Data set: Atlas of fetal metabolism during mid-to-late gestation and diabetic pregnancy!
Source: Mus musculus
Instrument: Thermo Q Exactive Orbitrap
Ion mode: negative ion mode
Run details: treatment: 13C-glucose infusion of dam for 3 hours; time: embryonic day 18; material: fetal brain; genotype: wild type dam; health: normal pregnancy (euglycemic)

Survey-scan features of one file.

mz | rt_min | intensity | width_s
554.1195 | 10.31 | 1.8e4 | 16
248.0221 | 10.31 | 1.7e4 | 30
116.9812 | 10.31 | 1.5e4 | 33
465.9800 | 10.31 | 1.4e4 | 27
300.0380 | 10.37 | 4.5e4 | 13
186.9634 | 10.37 | 4.4e4 | 23
244.9511 | 10.37 | 3.9e4 | 13
356.3855 | 10.37 | 3.8e4 | 22
365.0343 | 10.37 | 3.1e4 | 20
274.0556 | 10.37 | 2.4e4 | 16
226.9403 | 10.37 | 1.5e4 | 23
247.0559 | 10.42 | 1.9e5 | 20
401.0483 | 10.42 | 1.8e5 | 17
246.0606 | 10.42 | 1.4e5 | 20
395.0857 | 10.42 | 6.2e4 | 27
169.9836 | 10.42 | 5.7e4 | 17
359.0385 | 10.42 | 4.9e4 | 13
313.0027 | 10.42 | 4.2e4 | 39
229.0451 | 10.42 | 3.7e4 | 20
345.0222 | 10.42 | 3.4e4 | 14
228.0497 | 10.42 | 2.5e4 | 13
96.9329 | 10.42 | 2.0e4 | 14
390.9794 | 10.42 | 1.5e4 | 13
312.0063 | 10.42 | 1.3e4 | 23
270.9241 | 10.48 | 2.1e5 | 17
288.9858 | 10.48 | 1.7e5 | 20
344.0275 | 10.48 | 1.6e5 | 14
282.9517 | 10.48 | 1.1e5 | 17
216.9172 | 10.48 | 1.0e5 | 20
308.0465 | 10.48 | 9.9e4 | 20
252.9134 | 10.48 | 9.0e4 | 14
158.9328 | 10.48 | 6.9e4 | 24
404.0412 | 10.48 | 6.4e4 | 20
306.9963 | 10.48 | 6.3e4 | 14
267.9513 | 10.48 | 5.2e4 | 14
94.9913 | 10.48 | 4.9e4 | 68
298.0233 | 10.48 | 4.9e4 | 36
196.9306 | 10.48 | 4.5e4 | 14
272.9131 | 10.48 | 4.3e4 | 17
254.9026 | 10.48 | 4.3e4 | 17
348.9008 | 10.48 | 4.1e4 | 14
238.8995 | 10.48 | 3.8e4 | 17
136.9383 | 10.48 | 3.6e4 | 17
97.9578 | 10.48 | 3.4e4 | 17
232.8820 | 10.48 | 3.3e4 | 17
152.9159 | 10.48 | 3.0e4 | 20
238.8905 | 10.48 | 2.9e4 | 14
218.9035 | 10.48 | 2.9e4 | 14
182.9294 | 10.48 | 2.8e4 | 43
285.9619 | 10.48 | 2.7e4 | 14
314.8944 | 10.48 | 2.6e4 | 20
339.0249 | 10.48 | 2.5e4 | 17
272.9206 | 10.48 | 2.5e4 | 14
272.9912 | 10.48 | 2.3e4 | 14
79.9554 | 10.48 | 2.1e4 | 50
136.9509 | 10.48 | 2.0e4 | 14
134.9142 | 10.48 | 1.8e4 | 17
298.0352 | 10.48 | 1.7e4 | 14
336.8763 | 10.48 | 1.6e4 | 14
259.9599 | 10.48 | 1.5e4 | 20
232.8916 | 10.48 | 1.1e4 | 17
254.9898 | 10.53 | 3.7e4 | 20
224.9047 | 10.53 | 2.5e4 | 20
273.0004 | 10.53 | 2.5e4 | 14
260.8816 | 10.53 | 1.6e4 | 14
330.0282 | 10.53 | 1.6e4 | 17
180.9413 | 10.53 | 1.3e4 | 14
253.0851 | 10.53 | 8.7e3 | 34
275.0160 | 10.60 | 5.0e4 | 24
336.0144 | 10.60 | 3.2e4 | 21
290.9925 | 10.65 | 2.7e4 | 14
289.9891 | 10.65 | 2.6e4 | 21
220.5033 | 10.65 | 2.1e4 | 21
273.4634 | 10.65 | 2.0e4 | 24
542.9272 | 10.65 | 1.4e4 | 14
561.9702 | 10.65 | 1.1e4 | 17
130.0210 | 10.71 | 1.4e5 | 21
176.0177 | 10.71 | 1.3e5 | 17
402.9928 | 10.71 | 1.3e5 | 24
131.0243 | 10.71 | 7.6e4 | 17
190.9880 | 10.71 | 6.8e4 | 24
526.9070 | 10.71 | 6.0e4 | 28
177.0213 | 10.71 | 5.1e4 | 17
372.9686 | 10.71 | 4.0e4 | 21
252.9585 | 10.71 | 3.9e4 | 24
463.9975 | 10.71 | 3.9e4 | 28
602.9017 | 10.71 | 3.8e4 | 24
493.9431 | 10.71 | 3.0e4 | 17
624.8863 | 10.71 | 2.9e4 | 28
192.0144 | 10.71 | 2.8e4 | 27
191.9922 | 10.71 | 2.7e4 | 24
265.4661 | 10.71 | 2.6e4 | 24
191.0533 | 10.71 | 2.3e4 | 27
362.0490 | 10.71 | 2.3e4 | 17
290.9661 | 10.71 | 2.2e4 | 17
522.9380 | 10.71 | 2.1e4 | 21
374.9754 | 10.71 | 2.0e4 | 17
240.9755 | 10.71 | 2.0e4 | 21
373.9710 | 10.71 | 1.9e4 | 17
310.9656 | 10.71 | 1.9e4 | 24
463.9824 | 10.71 | 1.9e4 | 28
191.0323 | 10.71 | 1.8e4 | 31
323.0268 | 10.71 | 1.7e4 | 24
158.9232 | 10.71 | 1.6e4 | 21
193.9988 | 10.71 | 1.3e4 | 21
112.0104 | 10.77 | 2.1e5 | 24
294.9918 | 10.77 | 1.4e5 | 24
113.0137 | 10.77 | 1.2e5 | 27
604.0666 | 10.77 | 9.1e4 | 17
212.9877 | 10.77 | 7.6e4 | 24
230.9983 | 10.77 | 7.0e4 | 27
296.9986 | 10.77 | 6.3e4 | 21
94.9913 | 10.77 | 5.4e4 | 21
295.9954 | 10.77 | 5.3e4 | 21
606.0730 | 10.77 | 4.1e4 | 17
114.0171 | 10.77 | 4.0e4 | 27
607.0765 | 10.77 | 3.9e4 | 17
214.9945 | 10.77 | 3.6e4 | 24
293.9958 | 10.77 | 3.4e4 | 24
520.9038 | 10.77 | 3.4e4 | 24
232.0016 | 10.77 | 3.2e4 | 21
233.0053 | 10.77 | 3.2e4 | 21
215.0071 | 10.77 | 2.8e4 | 24
213.9915 | 10.77 | 2.8e4 | 24
610.0869 | 10.77 | 2.6e4 | 17
298.0019 | 10.77 | 2.6e4 | 21
86.0311 | 10.77 | 2.4e4 | 24
372.0446 | 10.77 | 2.2e4 | 14
580.9353 | 10.77 | 2.1e4 | 21
217.0141 | 10.77 | 1.9e4 | 21
246.9758 | 10.77 | 1.3e4 | 24
232.9959 | 10.77 | 1.1e4 | 14
215.9979 | 10.77 | 1.1e4 | 17
332.9467 | 10.77 | 1.1e4 | 14
366.0245 | 10.82 | 1.1e5 | 21
213.0001 | 10.82 | 6.3e4 | 24
190.9478 | 10.82 | 5.1e4 | 24
191.0868 | 10.82 | 4.6e4 | 34
191.0066 | 10.82 | 3.5e4 | 31
192.0124 | 10.82 | 3.2e4 | 31
88.0103 | 10.82 | 3.0e4 | 27
214.0034 | 10.82 | 2.8e4 | 24
252.9805 | 10.82 | 2.5e4 | 24
310.9767 | 10.82 | 2.5e4 | 24
234.9823 | 10.82 | 2.4e4 | 27
300.9490 | 10.82 | 2.2e4 | 27
191.9504 | 10.82 | 2.1e4 | 24
182.5080 | 10.82 | 1.7e4 | 14
526.9244 | 10.82 | 1.7e4 | 31
542.8861 | 10.82 | 1.5e4 | 21
216.0102 | 10.82 | 1.3e4 | 21
115.0205 | 10.82 | 1.1e4 | 14
548.8912 | 10.82 | 1.1e4 | 21
369.0347 | 10.82 | 1.0e4 | 14
134.9238 | 10.82 | 9.2e3 | 80
228.2036 | 10.82 | 9.0e3 | 52
112.0023 | 10.82 | 8.7e3 | 79
262.0555 | 10.88 | 1.1e5 | 21
259.9694 | 10.88 | 1.4e4 | 111
198.9161 | 10.88 | 1.4e4 | 121
332.9586 | 10.88 | 1.0e4 | 24
226.9526 | 10.88 | 9.5e3 | 140
345.0071 | 10.94 | 1.3e5 | 31
341.9969 | 10.94 | 1.1e5 | 31
205.0336 | 10.94 | 1.1e5 | 20
404.1289 | 10.94 | 5.9e4 | 17
343.0002 | 10.94 | 4.3e4 | 27
344.0035 | 10.94 | 3.0e4 | 28
191.0351 | 10.94 | 2.5e4 | 31
244.0450 | 10.94 | 2.4e4 | 20
190.9810 | 10.94 | 2.1e4 | 27
366.9888 | 10.94 | 1.9e4 | 24
171.9990 | 10.94 | 1.6e4 | 31
169.4909 | 10.94 | 1.5e4 | 27
436.9639 | 10.94 | 1.4e4 | 17
170.4940 | 10.94 | 1.4e4 | 24
201.9846 | 10.94 | 1.1e4 | 90
237.0979 | 10.94 | 9.8e3 | 14
106.9420 | 10.94 | 9.1e3 | 84
175.0231 | 10.99 | 1.0e5 | 31
128.0700 | 10.99 | 4.6e4 | 28
176.9344 | 10.99 | 2.9e4 | 87
187.1435 | 10.99 | 2.9e4 | 24
152.9253 | 10.99 | 2.8e4 | 175
458.9460 | 10.99 | 1.9e4 | 52
184.9507 | 10.99 | 1.9e4 | 66
361.9723 | 10.99 | 1.8e4 | 24
252.4674 | 10.99 | 1.8e4 | 24
363.9793 | 10.99 | 1.5e4 | 28
362.9754 | 10.99 | 1.3e4 | 48
169.9924 | 10.99 | 1.3e4 | 20
139.0132 | 10.99 | 1.1e4 | 82
110.0343 | 10.99 | 9.7e3 | 20
127.0384 | 10.99 | 9.7e3 | 118
251.4684 | 11.05 | 1.7e5 | 24
503.9420 | 11.05 | 9.0e4 | 24
249.1438 | 11.05 | 9.0e4 | 21
183.0276 | 11.05 | 5.9e4 | 73
525.0164 | 11.05 | 4.1e4 | 21
264.9739 | 11.05 | 4.0e4 | 24
260.4738 | 11.05 | 3.4e4 | 28
503.9578 | 11.05 | 2.3e4 | 28
193.0948 | 11.05 | 2.1e4 | 27
300.4566 | 11.05 | 2.0e4 | 20
105.9342 | 11.05 | 2.0e4 | 492
185.0262 | 11.05 | 1.9e4 | 153
192.0908 | 11.05 | 1.8e4 | 27
252.9230 | 11.05 | 1.6e4 | 66
521.9541 | 11.05 | 1.4e4 | 21
579.9511 | 11.05 | 1.1e4 | 17
143.0108 | 11.05 | 9.7e3 | 83
96.9917 | 11.05 | 9.3e3 | 34
285.1208 | 11.05 | 9.1e3 | 13
304.0595 | 11.11 | 1.4e5 | 17
182.8985 | 11.11 | 2.9e4 | 21
189.1231 | 11.11 | 2.8e4 | 24
286.0666 | 11.11 | 2.3e4 | 14
326.0589 | 11.11 | 2.1e4 | 14
402.0539 | 11.11 | 2.1e4 | 14
338.0470 | 11.11 | 1.9e4 | 28
525.9234 | 11.11 | 1.9e4 | 28
161.9920 | 11.11 | 1.5e4 | 153
272.9713 | 11.11 | 1.1e4 | 24
462.0646 | 11.16 | 7.9e4 | 17
370.0186 | 11.16 | 6.0e4 | 21
230.5284 | 11.16 | 4.1e4 | 17
248.0221 | 11.16 | 2.9e4 | 31
231.0300 | 11.16 | 2.5e4 | 17
464.0709 | 11.16 | 2.4e4 | 17
180.9506 | 11.16 | 2.4e4 | 124
238.9090 | 11.16 | 1.9e4 | 59
260.8910 | 11.16 | 1.5e4 | 83
99.0069 | 11.16 | 1.3e4 | 31
204.0319 | 11.16 | 1.0e4 | 17
404.0516 | 11.16 | 9.5e3 | 48
364.9824 | 11.16 | 8.8e3 | 24
131.0809 | 11.22 | 9.8e4 | 28
422.0855 | 11.22 | 9.3e4 | 17
251.0399 | 11.22 | 1.9e4 | 28
432.9687 | 11.22 | 1.4e4 | 18
253.0850 | 11.22 | 1.0e4 | 73
118.9498 | 11.28 | 7.8e4 | 133
136.9604 | 11.28 | 4.4e4 | 130
116.9812 | 11.28 | 1.8e4 | 31
161.0073 | 11.28 | 1.8e4 | 18
220.8982 | 11.28 | 1.2e4 | 97
142.0856 | 11.28 | 9.7e3 | 111
189.0716 | 11.28 | 9.4e3 | 17
432.1238 | 11.34 | 3.0e4 | 21
328.0568 | 11.34 | 2.4e4 | 130
167.9425 | 11.34 | 1.4e4 | 94
386.0317 | 11.34 | 1.3e4 | 14
237.8698 | 11.40 | 1.6e5 | 28
236.8690 | 11.40 | 9.3e4 | 28
162.8917 | 11.40 | 5.6e4 | 32
160.8909 | 11.40 | 4.1e4 | 28
136.9479 | 11.40 | 3.4e4 | 94
156.8931 | 11.40 | 3.2e4 | 28
286.0118 | 11.40 | 3.2e4 | 104
320.9765 | 11.40 | 2.4e4 | 18
164.8937 | 11.40 | 2.4e4 | 32
161.8923 | 11.40 | 2.4e4 | 28
158.8914 | 11.40 | 2.2e4 | 28
160.9476 | 11.40 | 1.3e4 | 140
411.0877 | 11.40 | 1.3e4 | 45
238.8687 | 11.45 | 1.8e5 | 28
234.8707 | 11.45 | 1.4e5 | 28
242.8714 | 11.45 | 8.9e4 | 28
239.8700 | 11.45 | 8.7e4 | 28
302.0503 | 11.45 | 6.7e4 | 17
159.8922 | 11.45 | 3.7e4 | 28
318.8465 | 11.45 | 2.3e4 | 25
254.9897 | 11.45 | 1.8e4 | 14
316.8458 | 11.45 | 1.5e4 | 38
315.8468 | 11.45 | 1.4e4 | 25
312.8476 | 11.45 | 1.4e4 | 17
350.0387 | 11.45 | 1.1e4 | 80
241.8688 | 11.45 | 1.1e4 | 21
314.8462 | 11.45 | 1.0e4 | 18
382.9508 | 11.52 | 2.1e4 | 28
184.9360 | 11.52 | 1.3e4 | 76
297.1515 | 11.52 | 1.1e4 | 114
480.9272 | 11.52 | 1.0e4 | 21
360.9689 | 11.57 | 8.7e4 | 25
168.9892 | 11.57 | 7.6e4 | 21
601.0070 | 11.57 | 3.7e4 | 18
582.0339 | 11.57 | 3.2e4 | 18
404.1290 | 11.57 | 3.0e4 | 17
585.0441 | 11.57 | 2.6e4 | 18
289.0085 | 11.57 | 1.7e4 | 18
436.9637 | 11.57 | 1.4e4 | 21
173.0075 | 11.63 | 1.8e5 | 18
94.9913 | 11.63 | 7.2e4 | 48
237.0061 | 11.63 | 3.5e4 | 14
192.9179 | 11.63 | 2.9e4 | 101
187.1187 | 11.63 | 1.7e4 | 28
497.0629 | 11.63 | 1.5e4 | 14
202.9413 | 11.63 | 1.1e4 | 42
279.0715 | 11.69 | 2.5e4 | 21
243.0949 | 11.69 | 1.1e4 | 14
229.9527 | 11.69 | 1.0e4 | 28
376.0977 | 11.69 | 9.4e3 | 14
238.8874 | 11.69 | 8.9e3 | 35
543.9483 | 11.75 | 1.6e5 | 28
159.1122 | 11.75 | 6.8e4 | 25
271.4716 | 11.75 | 6.5e4 | 28
196.8934 | 11.75 | 2.9e4 | 55
565.9295 | 11.75 | 2.6e4 | 31
199.1046 | 11.75 | 1.7e4 | 21
116.9218 | 11.75 | 1.3e4 | 28
282.9050 | 11.81 | 1.0e4 | 63
559.9267 | 11.81 | 9.7e3 | 25
641.9273 | 11.81 | 9.6e3 | 28
143.9139 | 11.86 | 2.1e5 | 52
235.9522 | 11.86 | 2.4e4 | 76
144.9141 | 11.86 | 2.2e4 | 48
273.8897 | 11.86 | 2.0e4 | 39
116.9404 | 11.86 | 1.9e4 | 17
216.8523 | 11.86 | 1.7e4 | 45
195.9120 | 11.86 | 1.3e4 | 38
350.8588 | 11.86 | 1.3e4 | 41
141.9194 | 11.86 | 1.2e4 | 31
200.9404 | 11.86 | 1.0e4 | 73
581.9080 | 11.86 | 9.6e3 | 14
272.8820 | 11.92 | 1.5e5 | 48
118.9252 | 11.92 | 6.8e4 | 45
273.8818 | 11.92 | 3.2e4 | 45
116.9225 | 11.92 | 1.9e4 | 35
316.8883 | 11.92 | 1.8e4 | 45
116.9118 | 11.92 | 1.8e4 | 35
162.9589 | 11.92 | 1.4e4 | 59
215.0459 | 11.92 | 1.4e4 | 87
148.9601 | 11.92 | 1.3e4 | 80
244.8734 | 11.92 | 1.0e4 | 21
236.9200 | 11.92 | 1.0e4 | 73
194.9118 | 11.92 | 9.9e3 | 35
155.0697 | 11.92 | 9.3e3 | 111
116.9325 | 11.92 | 8.8e3 | 24
114.9324 | 11.98 | 1.2e5 | 45
140.9638 | 11.98 | 7.8e4 | 83
192.9098 | 11.98 | 7.8e4 | 45
134.8929 | 11.98 | 1.8e4 | 41
485.1961 | 11.98 | 1.8e4 | 21
174.9162 | 11.98 | 1.6e4 | 90
294.9025 | 11.98 | 1.5e4 | 76
274.8793 | 11.98 | 1.4e4 | 35
171.9585 | 11.98 | 1.2e4 | 70
242.9125 | 11.98 | 1.2e4 | 60
142.9614 | 11.98 | 1.1e4 | 70
330.0378 | 11.98 | 1.1e4 | 76
165.9417 | 11.98 | 1.0e4 | 73
328.8771 | 11.98 | 9.5e3 | 21
323.1443 | 12.04 | 1.1e5 | 28
158.9423 | 12.04 | 8.2e4 | 93
206.0452 | 12.04 | 7.8e4 | 93
224.9142 | 12.04 | 5.3e4 | 87
172.9686 | 12.04 | 3.9e4 | 86
204.9116 | 12.04 | 3.7e4 | 73
246.9285 | 12.04 | 3.3e4 | 42
138.9088 | 12.04 | 2.4e4 | 41
345.1261 | 12.04 | 2.3e4 | 21
268.0699 | 12.04 | 2.3e4 | 80
254.9178 | 12.04 | 2.3e4 | 63
182.9456 | 12.04 | 2.1e4 | 24
272.0174 | 12.04 | 2.0e4 | 70
264.9071 | 12.04 | 1.9e4 | 70
187.9037 | 12.04 | 1.8e4 | 48
116.9312 | 12.04 | 1.7e4 | 38
158.9743 | 12.04 | 1.7e4 | 70
307.9937 | 12.04 | 1.7e4 | 90
258.8904 | 12.04 | 1.6e4 | 76
220.9348 | 12.04 | 1.6e4 | 70
116.9605 | 12.04 | 1.4e4 | 35
132.9826 | 12.04 | 1.3e4 | 70
194.9135 | 12.04 | 1.3e4 | 31
312.9007 | 12.04 | 1.2e4 | 56
240.8884 | 12.04 | 1.1e4 | 73
347.9859 | 12.04 | 1.0e4 | 49
377.9811 | 12.04 | 1.0e4 | 32
189.9570 | 12.04 | 9.9e3 | 31
116.9444 | 12.04 | 9.8e3 | 14
156.9414 | 12.10 | 9.0e4 | 83
250.0353 | 12.10 | 6.6e4 | 93
180.9564 | 12.10 | 5.0e4 | 66
228.9304 | 12.10 | 5.0e4 | 70
222.9136 | 12.10 | 4.9e4 | 73
176.9405 | 12.10 | 4.1e4 | 80
206.9483 | 12.10 | 3.5e4 | 80
290.0278 | 12.10 | 2.6e4 | 76
182.9788 | 12.10 | 2.5e4 | 38
328.9234 | 12.10 | 2.3e4 | 66
116.9128 | 12.10 | 2.1e4 | 31
156.9193 | 12.10 | 2.0e4 | 38
194.9506 | 12.10 | 1.7e4 | 45
184.9363 | 12.10 | 1.6e4 | 38
244.9044 | 12.10 | 1.4e4 | 77
298.9121 | 12.10 | 1.3e4 | 67
314.8845 | 12.10 | 1.3e4 | 56
194.9384 | 12.10 | 1.3e4 | 56
116.8932 | 12.10 | 1.1e4 | 41
